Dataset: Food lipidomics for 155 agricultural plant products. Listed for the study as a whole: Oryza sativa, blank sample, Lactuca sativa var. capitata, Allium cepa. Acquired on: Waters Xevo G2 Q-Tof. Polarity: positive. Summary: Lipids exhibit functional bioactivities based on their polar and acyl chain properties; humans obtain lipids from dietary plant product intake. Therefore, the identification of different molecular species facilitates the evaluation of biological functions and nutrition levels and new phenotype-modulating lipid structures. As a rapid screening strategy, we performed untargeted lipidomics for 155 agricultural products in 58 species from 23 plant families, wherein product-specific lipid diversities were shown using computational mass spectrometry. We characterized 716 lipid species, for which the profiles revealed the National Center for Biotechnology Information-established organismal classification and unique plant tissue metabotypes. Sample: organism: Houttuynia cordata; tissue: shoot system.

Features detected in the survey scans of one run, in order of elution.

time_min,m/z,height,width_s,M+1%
2.01,633.394,3.1e2,2,-
2.01,714.252,4.5e2,3,47
2.02,503.386,7.0e2,1,-
2.02,199.177,3.4e2,3,-
2.02,714.260,3.2e2,2,67
2.02,430.398,8.2e2,1,-
2.02,170.127,7.3e2,5,-
2.02,226.213,5.8e2,2,-
2.02,171.142,4.7e2,2,-
2.02,207.163,4.6e2,2,-
2.03,582.402,1.1e3,3,-
2.03,188.956,1.0e3,3,-
2.03,565.402,6.4e2,1,36
2.03,702.464,4.0e2,3,42
2.03,602.419,3.4e2,2,-
2.03,602.430,6.1e2,5,-
2.03,522.362,5.9e2,3,-
2.03,599.418,4.9e2,3,-
2.03,149.028,3.7e2,4,-
2.03,346.336,3.3e2,2,-
2.03,321.219,3.2e2,2,-
2.03,269.213,2.8e2,3,-
2.03,704.403,2.8e2,4,-
2.03,279.155,2.7e2,2,-
2.04,346.277,6.5e2,2,-
2.04,585.428,3.2e2,2,-
2.04,691.408,3.0e2,1,-
2.04,583.414,1.3e3,4,-
2.04,584.414,8.3e2,2,-
2.04,165.067,6.2e2,1,-
2.04,310.225,3.4e2,2,-
2.05,646.456,5.4e2,4,47
2.05,149.937,4.6e2,2,-
2.05,391.282,3.2e2,7,-
2.05,349.278,2.9e2,3,-
2.05,698.445,7.3e2,3,-
2.05,170.132,6.9e2,4,-
2.05,634.406,4.2e2,2,-
2.05,601.424,1.2e3,2,-
2.05,698.455,8.2e2,3,36
2.06,149.024,6.7e2,4,-
2.06,873.485,4.1e2,1,-
2.06,660.420,3.8e2,3,-
2.06,584.420,3.1e2,4,-
2.06,127.111,4.9e2,2,-
2.06,565.411,4.7e2,2,-
2.06,300.290,4.2e2,3,-
2.06,538.416,3.6e2,2,-
2.06,182.987,3.6e2,2,-
2.07,171.151,7.8e2,2,-
2.07,190.960,7.7e2,2,-
2.07,872.485,4.2e2,7,-
2.07,547.387,2.4e3,3,42
2.07,599.403,4.4e2,2,-
2.07,674.442,4.3e2,3,-
2.07,1347.410,4.3e2,2,-
2.07,755.464,3.1e2,5,-
2.08,686.443,1.2e3,6,40
2.08,1010.547,1.0e3,5,-
2.08,1347.068,4.2e2,4,-
2.08,627.393,2.9e2,3,-
2.08,290.211,8.6e2,4,-
2.08,149.027,3.7e2,3,-
2.08,742.468,3.4e2,2,-
2.09,1345.739,1.3e3,3,54
2.09,1346.411,1.2e3,4,-
2.09,1009.310,1.1e3,4,-
2.09,241.217,9.7e2,3,-
2.09,323.244,2.8e2,2,-
2.09,1010.316,1.7e3,4,-
2.09,226.219,8.3e2,4,-
2.09,798.498,7.6e2,5,-
2.09,812.500,6.7e2,3,-
2.09,754.466,6.4e2,2,-
2.09,698.444,4.2e2,2,-
2.09,464.393,3.8e2,2,-
2.09,128.110,3.2e2,7,-
2.09,285.223,1.9e3,5,-
2.09,646.455,5.7e2,2,-
2.09,602.442,5.2e2,2,-
2.10,199.173,4.4e2,4,-
2.10,301.212,4.0e2,2,-
2.10,1346.081,1.5e3,3,23
2.10,460.378,1.4e3,3,27
2.10,215.023,7.7e2,2,-
2.10,323.241,6.4e2,6,-
2.10,149.023,6.0e2,2,-
2.10,872.507,2.9e2,7,-
2.11,190.956,9.0e2,3,-
2.11,242.251,7.8e2,3,-
2.11,375.272,4.3e2,3,-
2.11,770.459,3.8e2,4,-
2.11,300.289,3.3e2,2,-
2.11,309.227,3.1e2,2,-
2.11,701.436,7.7e2,3,-
2.11,419.318,3.5e2,3,-
2.11,301.226,3.4e2,2,-
2.12,533.347,1.0e3,3,-
2.12,286.221,4.1e2,5,-
2.12,111.094,2.8e2,1,-
2.12,1346.100,4.4e2,2,-
2.12,872.492,3.7e2,2,-
2.13,601.418,1.1e3,4,-
2.13,609.268,5.6e2,3,-
2.13,617.432,4.1e2,3,-
2.13,129.104,2.9e2,3,-
2.13,619.436,2.0e3,4,-
2.13,179.071,7.6e2,3,-
2.13,419.298,5.2e2,2,-
2.13,181.121,3.2e2,4,-
2.14,700.447,8.4e2,6,39
2.14,171.150,8.1e2,9,-
2.14,787.494,7.0e2,5,60
2.14,312.365,6.8e2,5,-
2.14,429.321,3.6e2,4,-
2.14,435.289,3.1e2,4,-
2.15,771.502,1.2e3,3,-
2.15,476.368,9.4e2,6,-
2.15,311.169,8.4e2,4,-
2.15,823.539,4.6e2,3,-
2.16,393.278,8.2e2,6,-
2.16,658.411,5.2e2,4,-
2.16,625.434,5.1e2,6,-
2.16,401.288,4.4e2,2,-
2.17,588.364,1.2e3,5,51
2.17,567.305,7.9e2,5,-
2.17,1346.748,6.4e2,3,-
2.17,820.526,5.4e2,3,-
2.17,822.521,4.6e2,4,-
2.17,352.325,3.9e2,4,-
2.18,184.077,1.0e3,3,-
2.18,624.432,7.4e2,3,-
2.19,1005.565,2.4e3,4,94
2.19,446.368,1.2e3,4,-
2.19,600.425,8.3e2,3,-
2.19,300.285,5.6e2,2,-
2.20,1005.811,1.9e3,5,-
2.20,1340.404,1.4e3,4,156
2.21,691.235,2.8e2,4,-
2.23,601.424,1.5e3,2,-
2.23,476.272,6.4e2,3,-
2.24,566.280,3.6e2,4,-
2.24,916.630,3.2e2,6,-
2.25,704.485,9.2e2,4,-
2.25,362.314,4.6e2,6,-
2.25,199.172,4.6e2,8,-
2.25,335.251,3.9e2,8,-
2.26,602.426,1.1e3,6,-
2.26,301.246,9.7e2,5,-
2.26,633.401,5.4e2,4,-
2.28,171.152,4.8e2,7,-
2.29,185.117,1.3e3,3,-
2.29,583.396,3.2e2,6,-
2.32,633.416,6.7e2,10,-
2.32,149.026,3.7e2,9,-
2.33,617.412,6.7e2,7,-
2.33,600.406,5.6e2,4,-
2.33,732.495,4.3e2,2,-
2.33,323.242,3.5e2,5,-
2.34,493.421,1.7e3,4,-
2.34,616.409,8.4e2,6,-
2.34,493.436,4.7e2,3,-
2.34,646.449,4.6e2,4,-
2.34,466.308,4.5e2,3,-
2.34,163.040,4.4e2,5,-
2.34,271.272,3.7e2,4,-
2.34,287.238,3.6e2,10,-
2.34,633.425,5.7e2,4,-
2.34,480.373,3.6e2,8,-
2.34,630.460,3.5e2,3,-
2.35,149.932,1.1e3,12,-
2.35,772.474,1.0e3,4,57
2.35,595.288,4.8e2,4,-
2.35,727.467,4.4e2,2,-
2.35,529.399,3.9e2,3,-
2.36,581.395,2.0e3,5,-
2.36,702.468,1.2e3,6,50
2.36,215.021,3.8e2,3,-
2.37,255.233,1.3e3,4,-
2.37,1052.060,9.6e2,4,-
2.37,335.237,4.1e2,10,-
2.37,401.283,3.1e2,7,-
2.38,1051.814,7.3e2,3,90
2.38,300.289,4.2e2,5,-
2.38,580.414,3.5e2,3,-
2.39,413.363,1.9e3,4,-
2.39,916.660,6.5e2,4,-
2.39,391.281,2.8e2,4,-
2.40,738.470,1.3e3,4,-
2.40,661.301,1.1e3,4,-
2.40,188.958,1.1e3,24,-
2.40,559.394,6.4e2,4,-
2.40,617.405,4.8e2,6,-
2.41,447.344,1.5e3,5,48
2.42,586.425,4.2e2,6,-
2.43,660.423,8.8e2,4,-
2.44,1133.320,2.0e3,3,139
2.44,490.291,1.8e3,5,-
2.44,599.400,1.1e3,6,-
2.44,593.279,1.0e3,5,-
2.44,321.276,9.1e2,5,-
2.44,680.466,8.1e2,5,-
2.44,171.144,6.1e2,7,-
2.46,1015.044,1.0e3,4,-
2.46,316.268,5.8e2,3,-
2.46,568.392,5.3e2,4,-
2.47,1015.300,1.0e3,4,-
2.47,199.172,5.0e2,5,-
2.47,1047.808,4.5e2,3,-
2.47,313.269,3.8e2,13,-
2.47,681.482,3.2e2,6,-
2.48,465.354,5.6e2,4,-
2.48,170.124,5.1e2,5,-
2.48,301.213,4.0e2,8,-
2.49,361.257,4.4e2,4,-
2.52,282.279,1.4e3,10,-
2.52,488.412,1.1e3,5,-
2.52,482.322,4.7e2,9,-
2.52,530.365,4.5e2,6,-
2.52,520.365,4.0e2,6,-
2.52,568.434,3.6e2,6,-
2.52,917.652,3.2e2,11,-
2.53,282.276,1.3e3,10,27
2.53,575.266,9.4e2,6,-
2.53,679.469,7.9e2,4,-
2.53,271.273,7.6e2,12,-
2.53,523.388,3.3e2,4,-
2.54,568.412,6.5e2,6,-
2.54,389.339,6.2e2,5,-
2.54,167.109,5.2e2,9,-
2.56,752.467,4.5e2,4,-
2.56,547.394,3.2e2,6,-
2.57,678.466,2.3e3,7,-
2.57,840.534,1.3e3,6,-
2.57,617.418,1.1e3,7,-
2.57,337.260,3.0e2,5,-
2.59,798.494,1.3e3,4,-
2.59,415.309,1.1e3,5,-
2.59,308.294,9.8e2,5,-
2.59,601.345,7.7e2,10,-
2.59,495.325,4.4e2,5,-
2.59,128.108,2.9e2,27,-
2.60,829.525,1.2e3,7,-
2.60,824.553,9.0e2,6,54
2.62,568.424,7.3e2,6,-
2.63,828.534,2.1e3,5,-
2.63,916.635,6.0e2,6,-
2.64,916.647,1.2e3,4,-
2.64,632.452,5.4e2,3,-
2.64,389.338,5.0e2,7,-
2.64,149.021,3.8e2,18,-
2.64,111.093,3.5e2,28,-
2.64,830.538,3.3e2,4,-
2.64,594.410,3.1e2,4,-
2.65,566.384,2.0e3,6,-
2.65,279.272,3.2e2,3,-
2.66,169.135,2.9e2,3,-
2.67,190.958,1.2e3,26,-
2.67,535.275,4.2e2,5,-
2.67,271.277,3.0e2,7,-
2.69,502.423,1.2e3,4,-
2.69,331.286,4.1e2,7,-
2.70,1071.899,2.3e3,3,-
2.70,228.196,1.6e3,4,-
2.70,824.541,8.9e2,5,-
2.70,170.125,4.8e2,5,-
2.70,969.616,2.8e2,10,-
2.72,1072.226,1.5e3,4,-
2.72,617.434,4.9e2,6,-
2.72,969.578,3.3e2,5,-
2.73,970.602,9.6e2,7,-
2.73,975.562,9.4e2,4,-
2.73,604.406,7.9e2,9,-
2.73,377.302,6.1e2,7,-
2.73,301.219,5.0e2,12,-
2.73,986.599,4.6e2,4,-
2.74,822.533,1.5e3,6,-
2.74,566.395,1.4e3,5,-
2.74,599.405,1.4e3,5,-
2.74,377.306,8.1e2,4,-
2.74,328.320,7.5e2,12,17
2.75,520.344,4.0e2,12,-
2.75,823.547,3.8e2,3,-
2.77,968.602,8.8e2,11,-
2.77,617.423,6.9e2,13,-
2.77,794.524,4.0e2,8,-
2.77,666.440,3.7e2,4,-
2.78,804.538,2.3e3,6,49
2.78,188.957,9.7e2,8,-
2.79,418.351,1.7e3,5,-
2.79,199.170,8.3e2,5,-
2.79,170.130,7.6e2,9,-
2.79,432.364,6.5e2,8,-
2.79,423.317,4.3e2,6,-
2.79,169.131,3.8e2,12,-
2.79,616.406,3.5e2,4,-
2.82,438.397,8.1e2,6,-
2.82,207.173,7.2e2,5,-
2.82,441.393,7.0e2,4,-
2.82,203.177,5.0e2,6,-
2.82,419.319,3.1e2,7,-
2.84,1072.566,6.6e2,5,-
2.84,465.347,5.2e2,5,-
2.84,423.356,3.3e2,6,-
2.84,315.273,2.8e2,8,-
2.85,302.246,1.9e3,6,-
2.85,386.337,4.4e2,5,-
2.85,193.162,4.3e2,5,-
2.85,629.456,4.2e2,11,-
2.85,831.556,3.2e2,6,-
2.85,616.422,3.1e2,3,-
2.87,568.417,6.2e2,10,-
2.87,129.102,4.1e2,19,-
2.87,337.315,3.5e2,7,-
2.88,239.163,1.1e3,3,-
2.88,568.407,4.1e2,7,-
2.88,209.156,3.1e2,8,-
2.88,550.403,2.9e2,6,-
2.90,567.388,5.1e2,9,-
2.90,510.361,3.4e2,5,-
2.90,690.504,3.3e2,10,-
2.91,435.337,1.4e3,4,-
2.91,310.309,1.1e3,11,-
2.91,491.353,9.9e2,9,-
2.91,301.212,2.9e2,5,-
2.93,818.543,1.6e3,11,-
2.93,520.356,1.1e3,8,-
2.93,447.346,7.8e2,4,-
2.93,221.154,4.9e2,10,-
2.93,794.527,3.8e2,4,-
2.93,618.429,3.4e2,7,-
2.93,1066.560,2.1e3,5,127
2.93,508.440,1.9e3,2,-
2.93,149.931,1.0e3,34,-
2.93,706.510,5.3e2,7,-
2.93,521.352,4.6e2,6,-
2.93,111.092,4.6e2,24,-
2.93,632.469,3.8e2,6,-
2.93,822.523,2.7e2,9,-
2.95,351.326,1.7e3,5,-
2.95,818.555,1.4e3,8,-
2.95,778.512,1.0e3,6,29
2.95,359.319,4.3e2,5,-
2.95,660.463,3.5e2,10,-
2.95,207.161,3.1e2,11,-
2.96,790.539,9.6e2,5,-
2.96,411.354,5.3e2,6,-
2.96,377.292,3.8e2,9,-
2.99,811.500,2.3e3,5,25
2.99,627.466,1.7e3,7,-
2.99,822.560,5.5e2,7,-
2.99,170.134,5.0e2,12,-
2.99,849.576,2.8e2,9,-
3.01,403.319,2.9e2,9,-
3.01,569.434,2.8e2,6,-
3.03,337.310,1.0e3,7,-
3.03,367.319,9.8e2,7,-
3.03,794.540,9.5e2,11,51
3.03,467.369,3.3e2,10,-
3.05,646.501,2.2e3,6,-
3.05,147.932,1.3e3,11,-
3.06,309.279,2.1e3,5,-
3.08,450.366,1.0e3,9,-
3.08,520.349,1.0e3,11,-
3.08,806.522,8.6e2,8,-
3.08,199.175,3.7e2,4,-
3.10,688.497,8.5e2,8,-
3.10,519.410,7.6e2,6,-
3.10,478.355,5.5e2,7,-
3.10,524.397,5.0e2,8,-
3.12,479.370,1.3e3,9,-
3.12,191.073,1.1e3,10,-
3.12,568.417,8.2e2,10,-
3.12,251.127,6.9e2,8,-
3.12,422.324,6.5e2,6,-
3.12,437.345,6.2e2,8,-
3.12,423.335,3.1e2,7,-
3.12,601.325,3.0e2,8,-
3.15,413.262,1.0e3,14,-
3.15,813.520,7.0e2,10,-
3.17,464.371,2.1e3,7,-
3.17,325.306,1.7e3,6,-
3.17,587.442,9.4e2,9,-
3.17,188.952,4.5e2,6,-
3.17,545.425,3.3e2,6,-
3.18,259.192,1.1e3,5,-
3.18,770.535,6.3e2,4,-
3.18,593.462,5.7e2,4,-
3.18,816.543,5.5e2,9,-
3.18,381.345,4.5e2,8,-
3.18,848.563,4.2e2,12,-
3.19,543.386,2.4e3,4,-
3.19,809.552,2.3e3,6,27
3.19,657.458,2.0e3,4,-
3.19,465.362,1.3e3,8,-
3.19,800.548,9.0e2,11,-
3.19,199.168,5.6e2,15,-
3.19,756.532,5.3e2,5,-
3.19,807.527,4.2e2,8,-
3.19,333.264,2.8e2,9,-
